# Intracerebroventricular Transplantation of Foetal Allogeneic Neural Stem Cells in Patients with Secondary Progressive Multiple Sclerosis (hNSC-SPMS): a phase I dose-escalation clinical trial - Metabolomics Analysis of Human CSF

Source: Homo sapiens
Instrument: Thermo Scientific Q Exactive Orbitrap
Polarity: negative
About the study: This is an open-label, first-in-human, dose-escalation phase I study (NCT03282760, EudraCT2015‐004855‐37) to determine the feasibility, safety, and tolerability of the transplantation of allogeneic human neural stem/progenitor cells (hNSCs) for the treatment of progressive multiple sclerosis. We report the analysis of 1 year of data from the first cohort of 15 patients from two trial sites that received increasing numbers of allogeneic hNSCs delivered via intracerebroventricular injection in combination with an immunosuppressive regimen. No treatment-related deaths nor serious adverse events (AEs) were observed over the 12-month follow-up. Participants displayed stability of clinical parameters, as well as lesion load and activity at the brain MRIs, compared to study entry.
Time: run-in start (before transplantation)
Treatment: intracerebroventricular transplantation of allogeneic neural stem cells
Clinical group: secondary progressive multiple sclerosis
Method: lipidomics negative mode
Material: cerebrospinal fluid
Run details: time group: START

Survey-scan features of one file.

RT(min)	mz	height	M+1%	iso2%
2.00	228.966	2.8e4	-	-
2.00	389.291	2.7e4	-	-
2.00	154.946	2.6e4	-	-
2.00	507.139	2.6e4	-	-
2.00	312.498	2.5e4	-	-
2.00	527.020	2.4e4	-	-
2.00	284.974	2.3e4	-	-
2.00	341.073	2.2e4	-	-
2.00	579.070	2.1e4	-	-
2.00	134.046	2.1e4	-	-
2.00	284.992	2.0e4	-	-
2.00	296.510	2.0e4	-	-
2.00	158.859	2.0e4	-	-
2.00	344.039	2.0e4	-	-
2.00	308.162	1.9e4	-	-
2.00	272.151	1.8e4	-	-
2.00	263.151	1.7e4	-	-
2.00	310.178	1.4e4	-	-
2.00	178.504	1.4e4	-	-
2.01	135.047	1.1e5	12	-
2.01	226.987	9.9e4	-	-
2.01	317.072	9.9e4	-	-
2.01	429.046	9.3e4	-	-
2.01	159.946	9.2e4	-	-
2.01	179.906	6.0e4	-	-
2.01	208.975	5.5e4	-	-
2.01	244.997	5.5e4	-	-
2.01	454.068	5.5e4	44	-
2.01	396.069	5.0e4	-	-
2.01	367.212	4.5e4	-	-
2.01	473.109	4.2e4	-	-
2.01	173.024	4.1e4	-	-
2.01	225.124	3.5e4	-	-
2.01	287.045	3.4e4	-	-
2.01	397.066	3.3e4	-	-
2.01	221.154	2.6e4	-	-
2.01	279.164	2.4e4	-	-
2.01	746.138	2.3e4	-	-
2.01	236.104	1.9e4	-	-
2.01	142.086	1.8e4	-	-
2.01	377.039	1.6e4	-	-
2.01	480.108	1.5e4	-	-
2.01	264.182	1.3e4	-	-
2.01	227.108	1.3e4	-	-
2.01	341.196	1.3e4	-	-
2.02	221.129	4.7e4	-	-
2.02	137.026	4.3e4	-	-
2.02	226.144	4.3e4	-	-
2.02	473.063	3.0e4	-	-
2.02	167.090	2.7e4	-	-
2.02	165.102	1.9e4	-	-
2.02	284.170	1.9e4	-	-
2.02	465.093	1.8e4	-	-
2.02	127.050	1.3e4	-	-
2.03	353.200	1.9e4	-	-
2.03	257.151	1.8e4	-	-
2.03	174.066	1.5e4	-	-
2.03	140.082	1.3e4	-	-
2.03	199.108	1.2e4	-	-
2.03	223.082	1.1e4	-	-
2.04	236.971	2.2e4	-	-
2.04	341.208	1.8e4	-	-
2.04	281.151	1.8e4	-	-
2.04	158.126	1.2e4	-	-
2.04	264.984	1.7e4	-	-
2.04	216.114	1.3e4	-	-
2.04	218.129	1.1e4	-	-
2.05	232.109	1.6e4	-	-
2.06	183.077	1.5e4	-	-
2.06	238.990	1.4e4	-	-
2.06	294.183	1.3e4	-	-
2.06	156.894	1.0e4	-	-
2.06	291.200	5.9e4	-	-
2.06	281.015	2.3e4	-	-
2.06	157.061	2.3e4	-	-
2.06	329.073	2.1e4	-	-
2.06	245.151	1.7e4	-	-
2.06	441.106	1.4e4	-	-
2.06	168.002	1.4e4	-	-
2.06	180.113	1.2e4	-	-
2.07	231.135	2.4e4	-	-
2.07	227.140	1.8e4	-	-
2.07	239.201	1.7e4	-	-
2.07	168.019	1.1e4	-	-
2.08	247.170	2.1e4	-	-
2.08	159.893	1.3e4	-	-
2.08	451.024	1.2e4	-	-
2.08	231.125	1.1e4	-	-
2.08	257.176	1.1e4	-	-
2.08	183.138	1.0e4	-	-
2.08	178.086	9.6e3	-	-
2.08	148.076	7.5e4	-	-
2.08	223.108	1.9e4	-	-
2.08	180.077	1.4e4	-	-
2.08	261.145	1.3e4	-	-
2.08	478.253	1.3e4	-	-
2.08	197.154	1.2e4	-	-
2.08	249.136	1.2e4	-	-
2.08	237.136	1.0e4	-	-
2.09	237.124	2.5e4	-	-
2.09	701.333	2.2e4	-	-
2.09	315.022	2.0e4	-	-
2.09	295.228	1.5e4	-	-
2.09	185.092	1.5e4	-	-
2.09	192.077	1.3e4	-	-
2.09	200.129	1.2e4	-	-
2.09	306.182	1.2e4	-	-
2.09	375.181	1.1e4	-	-
2.09	159.102	1.1e4	-	-
2.10	311.063	2.3e4	-	-
2.10	250.120	1.6e4	-	-
2.10	233.129	1.5e4	-	-
2.10	525.059	1.5e4	-	-
2.10	243.953	1.4e4	-	-
2.10	264.135	1.4e4	-	-
2.10	344.038	1.4e4	-	-
2.11	227.108	1.2e4	-	-
2.12	473.283	3.1e4	-	-
2.12	216.124	2.2e4	-	-
2.12	301.167	1.5e4	-	-
2.12	249.124	1.3e4	-	-
2.13	554.347	3.4e4	-	-
2.13	407.145	2.9e4	-	-
2.13	226.119	1.6e4	-	-
2.13	526.253	1.6e4	-	-
2.13	255.171	1.2e4	-	-
2.13	485.020	1.2e4	-	-
2.13	259.119	2.9e4	-	-
2.13	156.066	1.5e4	-	-
2.13	257.151	1.3e4	-	-
2.13	240.161	1.1e4	-	-
2.13	263.140	1.0e4	-	-
2.14	327.094	2.4e4	-	-
2.14	294.183	1.7e4	-	-
2.14	575.089	1.1e4	-	-
2.15	293.180	4.3e4	-	-
2.15	228.124	2.0e4	-	-
2.15	364.286	1.8e4	-	-
2.15	503.030	1.4e4	-	-
2.15	179.118	8.7e3	-	-
2.15	281.249	3.3e4	-	-
2.15	580.362	2.1e4	-	-
2.15	573.091	1.8e4	-	-
2.15	426.323	1.3e4	-	-
2.16	600.110	2.4e4	-	-
2.16	208.097	1.3e4	-	-
2.16	132.055	1.3e4	-	-
2.17	192.102	1.4e4	-	-
2.18	299.259	7.1e4	18	-
2.18	388.098	2.2e4	-	-
2.18	288.182	1.7e4	-	-
2.18	146.071	1.5e4	-	-
2.18	220.996	1.4e4	-	-
2.19	331.053	9.2e4	-	-
2.19	635.037	5.9e4	52	58
2.19	439.069	5.7e4	-	-
2.19	407.086	4.2e4	-	-
2.19	662.056	3.9e4	-	-
2.19	425.070	3.4e4	-	-
2.19	333.138	3.2e4	-	-
2.19	441.066	3.2e4	-	-
2.19	603.056	2.5e4	-	-
2.19	327.233	2.1e4	-	-
2.19	281.187	1.3e4	-	-
2.19	199.108	1.2e4	-	-
2.20	313.043	4.8e4	-	-
2.20	226.108	1.7e4	-	-
2.20	375.096	1.6e4	-	-
2.20	254.221	1.6e4	-	-
2.20	464.059	2.9e4	-	-
2.21	138.055	3.6e4	-	-
2.21	198.124	1.7e4	-	-
2.21	132.044	1.7e4	-	-
2.22	321.063	7.7e4	-	-
2.22	488.109	5.9e4	-	-
2.22	242.221	5.5e4	-	-
2.22	360.084	5.3e4	-	-
2.22	218.006	5.3e4	-	-
2.22	377.039	5.2e4	-	-
2.22	285.065	4.0e4	-	-
2.22	250.145	3.3e4	-	-
2.22	305.216	3.1e4	-	-
2.22	214.189	3.0e4	-	-
2.22	219.113	2.9e4	-	-
2.23	228.966	1.0e5	-	-
2.23	335.574	9.8e4	-	-
2.23	261.042	7.7e4	-	-
2.23	509.119	5.8e4	-	-
2.23	203.029	4.9e4	-	-
2.23	271.013	4.8e4	-	-
2.23	284.974	4.2e4	-	-
2.23	501.088	4.1e4	-	-
2.23	464.096	3.3e4	-	-
2.23	390.312	3.0e4	-	-
2.23	194.905	2.5e4	-	-
2.23	581.104	2.4e4	-	-
2.24	223.122	1.1e5	-	-
2.24	432.033	1.1e5	-	-
2.24	595.101	1.0e5	52	-
2.24	149.198	9.6e4	-	-
2.24	206.996	8.9e4	-	-
2.24	222.937	8.6e4	-	-
2.24	148.817	8.1e4	-	-
2.24	433.030	6.1e4	-	-
2.24	526.091	5.1e4	-	-
2.24	527.020	4.7e4	-	-
2.24	465.093	4.6e4	-	-
2.24	303.003	4.6e4	-	-
2.24	595.122	3.7e4	-	-
2.24	519.103	3.1e4	-	-
2.24	170.081	2.8e4	-	-
2.24	225.185	2.6e4	-	-
2.25	317.072	6.1e4	-	-
2.25	235.974	5.8e4	-	-
2.25	395.068	4.0e4	-	-
2.25	255.196	4.0e4	-	-
2.25	376.024	3.5e4	-	-
2.25	152.012	1.8e4	-	-
2.26	286.166	5.7e4	-	-
2.26	447.081	5.2e4	-	-
2.26	299.051	4.2e4	-	-
2.26	283.029	4.1e4	-	-
2.26	220.109	2.1e4	-	-
2.26	126.904	2.0e4	-	-
2.26	202.029	4.9e4	-	-
2.26	675.096	4.2e4	-	-
2.26	201.061	3.0e4	-	-
2.27	139.086	4.4e4	-	-
2.28	391.020	1.0e5	-	-
2.28	298.247	3.5e4	-	-
2.28	250.156	3.2e4	-	-
2.28	196.097	2.6e4	-	-
2.28	168.066	2.5e4	-	-
2.28	135.047	2.3e4	-	-
2.28	202.098	2.1e4	-	-
2.28	203.029	3.7e4	-	-
2.28	175.087	3.4e4	-	-
2.28	225.124	3.3e4	-	-
2.28	188.082	2.8e4	-	-
2.28	135.055	2.3e4	-	-
2.29	236.140	4.1e4	-	-
2.29	341.270	2.3e4	-	-
2.29	265.148	2.3e4	-	-
2.30	508.085	1.0e5	-	-
2.30	433.102	7.7e4	-	-
2.30	168.019	3.4e4	-	-
2.30	195.014	3.4e4	-	-
2.30	480.108	3.1e4	-	-
2.30	206.129	1.6e4	-	-
2.31	470.089	7.2e4	-	-
2.31	169.034	6.7e4	-	-
2.31	133.985	5.9e4	-	-
2.31	147.029	5.8e4	-	-
2.31	477.249	5.6e4	-	-
2.31	135.047	5.0e4	-	-
2.31	424.074	4.9e4	-	-
2.31	197.093	3.2e4	-	-
2.31	234.125	3.0e4	-	-
2.31	237.044	2.9e4	-	-
2.31	507.048	2.8e4	-	-
2.31	267.172	2.6e4	-	-
2.31	208.108	2.5e4	-	-
2.31	269.013	2.1e4	-	-
2.31	213.025	2.1e4	-	-
2.31	247.031	8.8e4	-	-
2.31	153.002	7.7e4	-	-
2.31	207.087	7.0e4	-	-
2.31	211.046	6.5e4	-	-
2.31	217.039	4.5e4	-	-
2.31	151.987	3.9e4	-	-
2.31	179.056	3.1e4	-	-
2.31	136.972	3.1e4	-	-
2.31	169.016	2.9e4	-	-
2.31	137.026	2.5e4	-	-
2.32	225.061	8.9e4	-	-
2.32	164.821	8.1e4	-	-
2.32	179.019	5.5e4	-	-
2.32	434.320	3.9e4	-	-
2.32	302.023	3.9e4	-	-
2.32	277.184	3.4e4	-	-
2.32	255.135	3.2e4	-	-
2.32	158.081	2.6e4	-	-
2.33	463.096	7.3e4	-	-
2.33	655.068	5.1e4	-	-
2.33	223.676	4.1e4	-	-
2.33	227.986	3.3e4	-	-
2.33	138.055	2.7e4	-	-
2.33	152.985	2.3e4	-	-
2.34	388.283	9.4e4	-	-
2.34	244.997	9.2e4	-	-
2.34	359.048	9.0e4	-	-
2.34	345.032	6.9e4	-	-
2.34	488.109	6.6e4	-	-
2.34	434.012	6.2e4	-	-
2.34	431.124	5.8e4	-	-
2.34	517.030	5.5e4	-	-
2.34	453.092	5.3e4	-	-
2.34	493.124	4.7e4	-	-
2.34	361.081	2.8e4	-	-
2.35	578.068	1.0e5	-	-
2.35	471.066	9.2e4	-	-
2.35	437.025	8.8e4	-	-
2.35	579.070	8.5e4	60	-
2.35	305.964	8.4e4	-	-
2.35	137.071	7.6e4	-	-
2.35	490.998	7.1e4	-	-
2.35	731.066	7.0e4	-	-
2.35	287.044	6.8e4	-	-
2.35	604.087	6.3e4	-	-
2.35	507.139	6.2e4	-	-
2.35	154.946	6.1e4	-	-
2.35	472.067	5.8e4	-	-
2.35	473.109	5.6e4	-	-
2.35	197.129	5.5e4	-	-
2.35	306.961	5.4e4	-	-
2.35	491.090	5.2e4	-	-
2.35	209.030	5.1e4	-	-
2.35	565.018	4.6e4	-	-
2.35	242.176	4.5e4	-	-
2.35	388.860	4.4e4	-	-
2.35	527.021	4.1e4	-	-
2.35	266.963	4.1e4	-	-
2.35	224.140	4.0e4	-	-
2.35	327.094	3.5e4	-	-
2.35	583.028	3.5e4	-	-
2.35	477.093	3.0e4	-	-
2.35	186.113	2.9e4	-	-
2.35	210.113	2.5e4	-	-
2.36	624.127	4.3e4	-	-
2.36	455.070	4.1e4	-	-
2.36	157.035	3.6e4	-	-
2.36	508.031	3.3e4	-	-
2.36	699.077	3.1e4	-	-
2.36	228.124	2.6e4	-	-
2.37	257.240	1.0e5	-	-
2.37	215.009	4.0e4	-	-
2.37	177.102	2.7e4	-	-
2.38	371.120	7.1e4	-	-
2.38	182.082	4.8e4	-	-
2.38	323.220	4.8e4	-	-
2.38	614.076	2.6e4	-	-
2.38	262.156	2.5e4	-	-
2.38	165.102	1.9e4	-	-
2.39	155.081	4.0e4	-	-
2.39	259.119	3.3e4	-	-
2.39	239.201	2.0e4	-	-
2.40	272.151	2.7e4	-	-
2.41	685.116	4.1e4	-	-
2.41	191.082	2.5e4	-	-
2.42	598.131	1.1e5	-	-
2.42	223.676	8.8e4	-	-
2.42	301.041	8.5e4	-	-
2.42	451.023	6.7e4	-	-
2.42	316.058	6.4e4	-	-
2.42	285.065	5.8e4	-	-
2.42	430.692	4.7e4	-	-
2.42	203.029	4.4e4	-	-
2.44	638.034	1.0e5	-	-
2.44	228.160	6.7e4	-	-
2.44	224.670	6.2e4	-	-
2.44	179.906	5.6e4	-	-
2.44	598.081	5.5e4	-	-
2.44	284.992	4.6e4	-	-
2.44	171.113	4.4e4	-	-
2.44	279.233	3.9e4	-	-
2.45	759.043	8.0e4	-	-
2.45	418.959	7.1e4	-	-
2.45	645.066	6.8e4	-	-
2.45	473.283	6.2e4	-	-
2.45	172.097	3.8e4	-	-
2.46	663.056	1.1e5	62	-
2.46	321.062	1.1e5	-	-
2.46	683.093	8.4e4	-	-
2.46	436.205	5.4e4	-	-
2.46	198.113	4.8e4	-	-
2.46	391.296	3.9e4	-	-
2.46	375.275	3.7e4	-	-
2.46	192.981	3.3e4	-	-
2.46	585.099	2.7e4	-	-
2.47	391.020	5.9e4	-	-
2.47	464.097	4.8e4	-	-
2.47	177.102	3.4e4	-	-
2.47	271.228	3.3e4	-	-
2.48	463.096	9.2e4	-	-
2.48	554.346	6.8e4	-	-
2.48	573.090	4.9e4	-	-
2.48	494.070	5.9e4	-	-
2.49	157.097	5.5e4	-	-
2.49	527.020	5.2e4	-	-
2.49	212.129	4.7e4	-	-
2.49	467.287	4.6e4	-	-
2.49	676.108	3.8e4	-	-
2.49	434.068	3.8e4	-	-
2.49	152.071	2.9e4	-	-
2.50	511.007	1.1e5	-	-
2.50	501.070	7.8e4	-	-
2.50	525.249	6.6e4	-	-
2.50	327.094	5.3e4	-	-
2.50	525.041	4.7e4	-	-
2.50	659.027	4.6e4	-	-
